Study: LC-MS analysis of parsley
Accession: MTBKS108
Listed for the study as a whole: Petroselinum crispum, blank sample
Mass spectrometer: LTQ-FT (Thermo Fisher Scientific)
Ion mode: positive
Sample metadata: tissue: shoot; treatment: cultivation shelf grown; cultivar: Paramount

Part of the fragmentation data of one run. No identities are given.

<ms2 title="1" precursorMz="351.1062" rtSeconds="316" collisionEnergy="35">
<x>108.8665 126.9849 147.0100 164.9470 187.0663 243.1561 255.0959 309.3236 323.1533 333.0612</x>
<abundance>0.744 1.000 0.236 0.130 0.584 0.216 0.317 0.150 0.233 0.398</abundance>
</ms2>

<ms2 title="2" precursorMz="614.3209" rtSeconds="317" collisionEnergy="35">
<x>269.3311 463.1547 535.0139 552.2343 570.6669 572.0182 579.4534 596.0314 597.2225 600.4988</x>
<abundance>0.256 0.745 0.327 0.461 0.320 0.539 0.406 0.519 1.000 0.713</abundance>
</ms2>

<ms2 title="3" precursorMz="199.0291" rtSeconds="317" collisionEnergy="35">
<x>69.0229 81.0255 82.8941 92.9054 97.0912 107.0817 110.8947 121.1045 157.8618 181.0764</x>
<abundance>0.096 0.115 0.206 0.091 0.160 0.108 0.128 0.096 1.000 0.092</abundance>
</ms2>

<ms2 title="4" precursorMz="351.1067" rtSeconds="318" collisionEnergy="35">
<x>108.9851 126.9923 146.9555 165.0693 186.9739 243.0262 254.9936 305.1288 309.9016 333.1326</x>
<abundance>0.508 0.901 0.508 0.201 1.000 0.460 0.268 0.212 0.324 0.782</abundance>
</ms2>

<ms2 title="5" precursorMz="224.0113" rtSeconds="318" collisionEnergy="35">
<x>181.2349 183.0003 195.1268 196.0087 200.8890 204.9763 206.1230 206.9897 207.9784 209.1402</x>
<abundance>0.044 1.000 0.056 0.062 0.086 0.099 0.238 0.115 0.100 0.056</abundance>
</ms2>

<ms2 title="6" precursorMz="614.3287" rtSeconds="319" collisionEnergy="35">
<x>560.7326 567.9451 569.9631 572.5260 577.5052 581.8701 584.1236 591.0021 596.6360 610.2110</x>
<abundance>0.594 0.501 0.526 0.848 0.339 1.000 0.536 0.430 0.881 0.875</abundance>
</ms2>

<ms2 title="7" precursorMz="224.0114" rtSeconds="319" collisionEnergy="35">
<x>181.0553 182.8811 196.0220 200.8350 203.9837 205.1816 206.0872 207.1322 208.0956</x>
<abundance>0.048 1.000 0.052 0.057 0.050 0.088 0.149 0.123 0.149</abundance>
</ms2>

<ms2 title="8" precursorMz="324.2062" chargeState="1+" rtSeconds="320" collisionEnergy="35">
<x>268.1916 269.2336 307.1476</x>
<abundance>0.497 1.000 0.050</abundance>
</ms2>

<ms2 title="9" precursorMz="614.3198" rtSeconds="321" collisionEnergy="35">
<x>203.1790 482.3917 498.8005 560.4184 567.9747 572.8016 577.5898 578.7219 591.6614 595.7350</x>
<abundance>0.289 0.266 0.373 0.259 0.228 0.480 0.316 0.255 0.283 1.000</abundance>
</ms2>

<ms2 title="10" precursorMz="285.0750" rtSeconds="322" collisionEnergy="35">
<x>167.0874 225.1227 238.8492 242.1850 243.2753 244.0601 258.0805 267.2753 270.0877 271.0957</x>
<abundance>0.117 0.131 0.151 0.120 0.272 0.429 1.000 0.269 0.791 0.151</abundance>
</ms2>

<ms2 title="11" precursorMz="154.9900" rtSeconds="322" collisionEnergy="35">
<x>113.8795</x>
<abundance>1.000</abundance>
</ms2>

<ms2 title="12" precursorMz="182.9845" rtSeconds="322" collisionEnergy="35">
<x>141.8615 147.0350 165.0400</x>
<abundance>1.000 0.048 0.107</abundance>
</ms2>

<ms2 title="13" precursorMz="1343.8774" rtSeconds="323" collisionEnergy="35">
<x>1303.1414</x>
<abundance>1.000</abundance>
</ms2>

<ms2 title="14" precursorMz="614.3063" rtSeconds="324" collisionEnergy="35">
<x>327.1663 510.1796 521.5773 539.6469 568.7401 572.4754 582.1597 592.6035 595.0573 596.0081</x>
<abundance>0.172 0.207 0.168 0.272 0.452 1.000 0.202 0.416 0.878 0.467</abundance>
</ms2>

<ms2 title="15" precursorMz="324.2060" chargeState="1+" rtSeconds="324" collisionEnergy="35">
<x>268.2686 269.1840 297.1586 306.9756</x>
<abundance>0.667 1.000 0.057 0.047</abundance>
</ms2>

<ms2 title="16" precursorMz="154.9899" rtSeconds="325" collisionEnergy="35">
<x>113.8640</x>
<abundance>1.000</abundance>
</ms2>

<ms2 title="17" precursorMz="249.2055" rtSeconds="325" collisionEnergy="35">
<x>114.8842 116.9648 173.0030 174.9769 193.1094 203.0361 207.1313 208.0163 221.0080 231.0166</x>
<abundance>0.318 0.108 1.000 0.096 0.081 0.208 0.071 0.165 0.089 0.427</abundance>
</ms2>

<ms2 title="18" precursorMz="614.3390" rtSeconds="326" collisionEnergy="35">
<x>357.3647 456.8348 488.2594 567.9442 571.8543 582.3725 591.8809 595.6180 596.8187 605.3558</x>
<abundance>1.000 0.429 0.454 0.718 0.672 0.848 0.809 0.694 0.878 0.889</abundance>
</ms2>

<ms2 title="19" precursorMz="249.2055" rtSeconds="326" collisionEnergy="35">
<x>114.9667 117.0595 158.9369 173.0117 174.9923 193.1160 203.0553 208.0073 220.9859 231.0592</x>
<abundance>0.342 0.119 0.057 1.000 0.199 0.081 0.182 0.151 0.103 0.412</abundance>
</ms2>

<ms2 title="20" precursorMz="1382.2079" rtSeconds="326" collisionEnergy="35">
<x>1322.4561 1329.2821</x>
<abundance>0.350 1.000</abundance>
</ms2>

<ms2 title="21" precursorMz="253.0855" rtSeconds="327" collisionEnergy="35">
<x>151.0645 195.1010 197.0525 206.9274 208.8436 212.0668 217.1330 225.2097 231.9094 235.0495</x>
<abundance>0.525 0.091 0.245 0.096 0.104 0.438 0.117 0.295 0.099 1.000</abundance>
</ms2>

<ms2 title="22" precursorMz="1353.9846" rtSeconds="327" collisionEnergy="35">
<x>1307.2382</x>
<abundance>1.000</abundance>
</ms2>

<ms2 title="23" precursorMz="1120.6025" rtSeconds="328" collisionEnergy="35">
<x>645.9547 989.9906</x>
<abundance>1.000 0.854</abundance>
</ms2>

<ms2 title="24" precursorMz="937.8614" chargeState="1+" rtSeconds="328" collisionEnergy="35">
<x>417.2913 430.9637 669.6215 685.5930 744.4863 799.4949 879.7599 891.8949 910.4575 915.8727</x>
<abundance>1.000 0.421 0.198 0.200 0.413 0.446 0.463 0.399 0.337 0.636</abundance>
</ms2>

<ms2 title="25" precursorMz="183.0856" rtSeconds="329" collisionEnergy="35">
<x>141.8374 147.0621 164.9643</x>
<abundance>1.000 0.054 0.099</abundance>
</ms2>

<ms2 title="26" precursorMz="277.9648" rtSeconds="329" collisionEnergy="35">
<x>221.0634 231.0858 232.0211 235.1296 236.1283 236.9149 249.2420 250.0370 259.2143 260.0378</x>
<abundance>0.079 0.095 0.072 1.000 0.231 0.931 0.091 0.119 0.175 0.289</abundance>
</ms2>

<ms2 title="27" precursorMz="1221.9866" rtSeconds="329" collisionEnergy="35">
<x>677.9632 878.0775 890.1506 958.0870 978.0933 979.2914 990.1115 991.1494 1090.1619 1091.2860</x>
<abundance>0.056 0.239 0.097 0.047 0.205 0.048 0.379 0.096 1.000 0.074</abundance>
</ms2>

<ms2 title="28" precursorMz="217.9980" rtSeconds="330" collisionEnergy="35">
<x>171.9053 173.1342 173.9515 176.8205 189.0897 190.0771 194.8013 199.8225 202.0680</x>
<abundance>0.218 0.082 0.091 0.660 0.042 0.066 0.057 1.000 0.131</abundance>
</ms2>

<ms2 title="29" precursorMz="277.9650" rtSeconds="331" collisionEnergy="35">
<x>214.1507 218.1229 221.1720 230.9449 231.9060 235.1666 237.0442 249.0750 259.2368 259.9169</x>
<abundance>0.074 0.060 0.118 0.133 0.095 1.000 0.550 0.085 0.141 0.274</abundance>
</ms2>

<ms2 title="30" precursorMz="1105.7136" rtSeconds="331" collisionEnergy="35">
<x>923.7930 1069.4723 1080.5188</x>
<abundance>0.504 0.394 1.000</abundance>
</ms2>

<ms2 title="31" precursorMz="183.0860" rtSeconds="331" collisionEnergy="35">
<x>141.8727 146.9355 164.9839</x>
<abundance>1.000 0.048 0.093</abundance>
</ms2>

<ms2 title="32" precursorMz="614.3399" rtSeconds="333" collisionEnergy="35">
<x>381.2931 555.7398 568.0165 571.1125 573.9835 578.9717 587.9061 592.2451 596.1952 597.5615</x>
<abundance>1.000 0.553 0.551 0.357 0.609 0.884 0.314 0.524 0.908 0.523</abundance>
</ms2>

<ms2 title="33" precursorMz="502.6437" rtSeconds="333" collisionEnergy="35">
<x>281.2853 442.9158 456.2860 456.9385 459.6917 479.8113 483.3216 485.1415 488.4599 490.7628</x>
<abundance>1.000 0.504 0.903 0.527 0.489 0.633 0.524 0.837 0.744 0.513</abundance>
</ms2>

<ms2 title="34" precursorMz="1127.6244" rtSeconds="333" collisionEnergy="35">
<x>1054.8773 1083.6877 1091.5105 1118.5972</x>
<abundance>0.644 0.147 1.000 0.206</abundance>
</ms2>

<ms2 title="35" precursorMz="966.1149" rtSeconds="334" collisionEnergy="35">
<x>543.2134 917.4860 919.6064 929.6152 939.6000 947.8630 949.8126 950.6023</x>
<abundance>0.357 0.212 0.685 0.439 0.083 0.946 0.506 1.000</abundance>
</ms2>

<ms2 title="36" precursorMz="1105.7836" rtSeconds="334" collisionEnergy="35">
<x>1092.6276</x>
<abundance>1.000</abundance>
</ms2>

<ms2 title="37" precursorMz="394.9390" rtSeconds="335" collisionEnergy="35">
<x>251.1121 271.0470 325.1912 335.3733 349.0476 351.2733 353.7067 373.7574 376.9339 380.3716</x>
<abundance>0.405 0.265 0.247 0.380 1.000 0.517 0.410 0.545 0.389 0.667</abundance>
</ms2>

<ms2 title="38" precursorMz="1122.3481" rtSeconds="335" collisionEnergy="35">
<x>666.2197 678.3251 778.0366 871.5154 878.1464 879.0959 890.1649 891.2633 990.1191 991.1887</x>
<abundance>0.063 0.041 0.121 0.058 0.398 0.196 0.316 0.048 1.000 0.174</abundance>
</ms2>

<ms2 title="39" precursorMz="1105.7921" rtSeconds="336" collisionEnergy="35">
<x>462.6681 834.0780 1065.3862</x>
<abundance>0.099 0.080 1.000</abundance>
</ms2>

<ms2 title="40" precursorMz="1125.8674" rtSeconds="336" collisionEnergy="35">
<x>894.8949 992.2610 1067.9938</x>
<abundance>0.209 0.269 1.000</abundance>
</ms2>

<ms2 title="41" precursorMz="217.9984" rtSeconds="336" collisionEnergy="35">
<x>172.0622 173.0192 174.0095 176.8641 189.1839 190.0832 194.7829 199.2374 199.9780 201.9995</x>
<abundance>0.364 0.096 0.126 0.698 0.111 0.083 0.141 0.158 1.000 0.151</abundance>
</ms2>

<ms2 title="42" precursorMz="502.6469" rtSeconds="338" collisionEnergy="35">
<x>331.3096 396.4415 407.6761 456.8449 459.1990 459.8903 466.9129 476.0748 489.0935 497.2740</x>
<abundance>0.743 0.591 0.612 0.935 0.728 0.558 0.873 0.509 0.675 1.000</abundance>
</ms2>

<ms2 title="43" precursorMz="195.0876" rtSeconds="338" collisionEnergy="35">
<x>89.0341 133.1177 138.0389 149.1124 150.9383 152.9041 153.9909 162.8888 167.0709 176.9916</x>
<abundance>0.054 0.084 1.000 0.049 0.086 0.049 0.106 0.050 0.060 0.233</abundance>
</ms2>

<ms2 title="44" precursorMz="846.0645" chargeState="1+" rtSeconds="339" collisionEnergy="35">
<x>608.6566 668.0479 700.0990 765.5367 778.8421 783.0588 794.4090 816.3265 827.6584 828.5685</x>
<abundance>0.292 1.000 0.102 0.381 0.405 0.374 0.562 0.302 0.188 0.488</abundance>
</ms2>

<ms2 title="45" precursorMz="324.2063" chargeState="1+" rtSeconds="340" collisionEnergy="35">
<x>268.2119</x>
<abundance>1.000</abundance>
</ms2>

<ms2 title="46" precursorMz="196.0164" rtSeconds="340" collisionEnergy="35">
<x>137.9670 138.9995 152.0207 154.8547 178.0473</x>
<abundance>0.463 0.074 0.048 1.000 0.059</abundance>
</ms2>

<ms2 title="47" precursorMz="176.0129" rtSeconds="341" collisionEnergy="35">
<x>130.0111 133.0401 134.9314 147.1455 148.0769 149.1026 154.8901 157.9336 158.8803</x>
<abundance>0.341 0.090 0.396 0.132 0.492 0.062 0.075 1.000 0.049</abundance>
</ms2>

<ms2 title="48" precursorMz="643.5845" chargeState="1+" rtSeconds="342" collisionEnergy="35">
<x>457.9351 459.5394 502.5422 563.2771 578.6548 601.8232 614.5908 620.3629 625.3595 632.4370</x>
<abundance>0.482 1.000 0.447 0.220 0.306 0.198 0.741 0.951 0.423 0.409</abundance>
</ms2>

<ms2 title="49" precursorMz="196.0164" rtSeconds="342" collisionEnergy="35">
<x>138.0232 139.1030 151.1004 151.9765 154.8972 178.1198</x>
<abundance>0.509 0.103 0.077 0.067 1.000 0.089</abundance>
</ms2>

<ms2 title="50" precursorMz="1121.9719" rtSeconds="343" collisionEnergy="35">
<x>679.3264 766.2517 778.0136 778.9840 878.1786 879.1470 890.1270 970.0571 990.1807 991.2314</x>
<abundance>0.067 0.078 0.202 0.088 0.371 0.115 0.541 0.072 1.000 0.170</abundance>
</ms2>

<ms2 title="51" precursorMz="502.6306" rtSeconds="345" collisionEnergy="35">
<x>302.3179 357.2278 409.4158 410.1128 438.0091 446.8775 456.2799 461.8744 478.0185 485.0326</x>
<abundance>0.142 0.234 0.429 0.301 0.479 0.194 1.000 0.422 0.171 0.791</abundance>
</ms2>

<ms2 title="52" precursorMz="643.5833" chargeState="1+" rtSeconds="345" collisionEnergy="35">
<x>256.2526 461.4904 584.0569 596.9715 607.1003 613.4490 620.5900 625.0773 625.7032 630.1155</x>
<abundance>0.190 0.190 0.295 0.337 0.177 1.000 0.243 0.762 0.283 0.429</abundance>
</ms2>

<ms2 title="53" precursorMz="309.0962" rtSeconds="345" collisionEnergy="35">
<x>126.9969 146.9352 165.0267 196.9720 243.0668 263.2302 268.0451 281.1467 290.3171 291.1121</x>
<abundance>1.000 0.276 0.286 0.112 0.169 0.116 0.118 0.106 0.116 0.374</abundance>
</ms2>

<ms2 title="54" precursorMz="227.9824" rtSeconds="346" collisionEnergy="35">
<x>186.8683</x>
<abundance>1.000</abundance>
</ms2>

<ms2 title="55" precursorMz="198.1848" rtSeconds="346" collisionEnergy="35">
<x>69.0274 81.0275 82.9962 92.9521 95.0536 96.9413 107.0282 121.1058 156.9122 180.0063</x>
<abundance>0.358 0.330 0.627 0.335 0.274 0.677 0.434 0.315 1.000 0.468</abundance>
</ms2>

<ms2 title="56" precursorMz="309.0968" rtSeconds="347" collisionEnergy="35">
<x>97.0151 126.9790 147.0010 164.9067 198.9304 227.1676 243.0079 263.1185 281.0772 291.1998</x>
<abundance>0.126 1.000 0.333 0.438 0.116 0.163 0.181 0.125 0.137 0.466</abundance>
</ms2>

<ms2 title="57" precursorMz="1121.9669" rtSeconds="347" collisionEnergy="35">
<x>678.1255 745.9630 766.1963 778.1224 790.2526 878.1338 879.1703 890.1554 990.2288 991.1737</x>
<abundance>0.074 0.051 0.140 0.128 0.095 0.284 0.139 0.291 1.000 0.165</abundance>
</ms2>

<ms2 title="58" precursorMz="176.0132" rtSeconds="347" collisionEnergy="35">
<x>129.9662 133.0848 134.9950 148.0352 155.0024 157.9594</x>
<abundance>0.225 0.071 0.210 0.221 0.052 1.000</abundance>
</ms2>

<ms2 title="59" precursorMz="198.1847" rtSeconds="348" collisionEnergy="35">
<x>81.0854 82.9656 93.0450 94.9509 97.0677 106.9670 114.0595 120.9966 157.0267 179.9961</x>
<abundance>0.334 0.769 0.360 0.418 0.615 0.419 0.274 0.399 1.000 0.321</abundance>
</ms2>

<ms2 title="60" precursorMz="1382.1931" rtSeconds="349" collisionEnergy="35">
<x>1336.4014</x>
<abundance>1.000</abundance>
</ms2>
